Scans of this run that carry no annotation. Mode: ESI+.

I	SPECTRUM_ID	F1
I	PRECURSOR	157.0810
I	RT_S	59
       M/Z  Abundance
   157.083        999
   151.977        119
   148.040        239
   142.974        239
   138.994        186
   138.057        224
   133.983        246
   106.961        328
    90.976        179
    81.063        194

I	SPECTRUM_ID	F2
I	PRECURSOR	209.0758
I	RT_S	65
       M/Z  Abundance
   209.077        999
   199.032        177
   191.182        125
   191.012         59
   188.067        164
   184.975        105
   173.039        177
   171.996        237
   157.936        263
   149.108        158
   149.059        125
   147.080         72
   105.070        184

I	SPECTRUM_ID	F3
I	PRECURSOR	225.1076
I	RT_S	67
       M/Z  Abundance
   225.110        999
   218.216         81
   209.076        155
   182.987        200
   155.071        200
   150.027        200
   143.107        133
   125.024        222

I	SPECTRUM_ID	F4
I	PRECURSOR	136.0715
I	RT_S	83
       M/Z  Abundance
   136.101        268
   136.072        999
   135.560        276
   135.080        219

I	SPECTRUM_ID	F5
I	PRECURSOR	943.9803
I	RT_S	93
       M/Z  Abundance
   943.993        999
   805.626        121
   753.418         52
   652.680        164

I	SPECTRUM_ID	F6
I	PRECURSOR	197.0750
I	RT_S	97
       M/Z  Abundance
   180.068        611
   179.072        573
   178.984        537
   175.042        425
   174.992        518
   174.964        573
   163.068        351
   137.102        481
   136.071        999
    99.002        518
    95.084        555

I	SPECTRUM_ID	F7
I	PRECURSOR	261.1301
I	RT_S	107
       M/Z  Abundance
   261.131        999
   239.929        149
   235.089        125
   233.060        130
   231.934        135
   215.030        139
   181.049        115
   125.041        159
   103.053        149

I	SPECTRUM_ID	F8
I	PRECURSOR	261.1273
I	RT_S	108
       M/Z  Abundance
   261.131        999
   235.093        120
   233.210         89
   233.039        120
   225.059         97
   217.061         54
   215.030         81
   200.141         62
   197.040        120
   189.022         97
   177.034        101
   169.117        116
   153.905         77
   152.164         23
   143.103        101
   113.062         89

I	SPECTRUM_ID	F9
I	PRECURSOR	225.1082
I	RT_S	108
       M/Z  Abundance
   225.109        999
   220.112        109
   208.996        105
   207.104         92
   207.054        130
   201.001        109
   182.981        113
   181.125        139
   181.090        126
   159.966        122
   155.069        109
   141.958        210
   123.078         63
   105.032        113
    98.063        134

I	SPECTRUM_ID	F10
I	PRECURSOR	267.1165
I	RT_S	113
       M/Z  Abundance
   236.971        500
   227.199        690
   220.930        999
   212.915        690
   181.017        523
   171.041        571
   143.110        714

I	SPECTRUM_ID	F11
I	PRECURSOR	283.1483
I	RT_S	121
       M/Z  Abundance
   281.172        512
   281.139        487
   280.345        282
   264.124        846
   241.057        717
   225.076        589
   223.094        999
   213.081        717
   188.912        359
   183.105        589
   123.114        692

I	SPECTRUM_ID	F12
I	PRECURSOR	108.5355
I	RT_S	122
       M/Z  Abundance
   106.385        106
    98.510        999

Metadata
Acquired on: maXis
Run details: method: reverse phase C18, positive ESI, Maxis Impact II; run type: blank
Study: Lululemon clothes study
Tags: clothes, beauty
Repository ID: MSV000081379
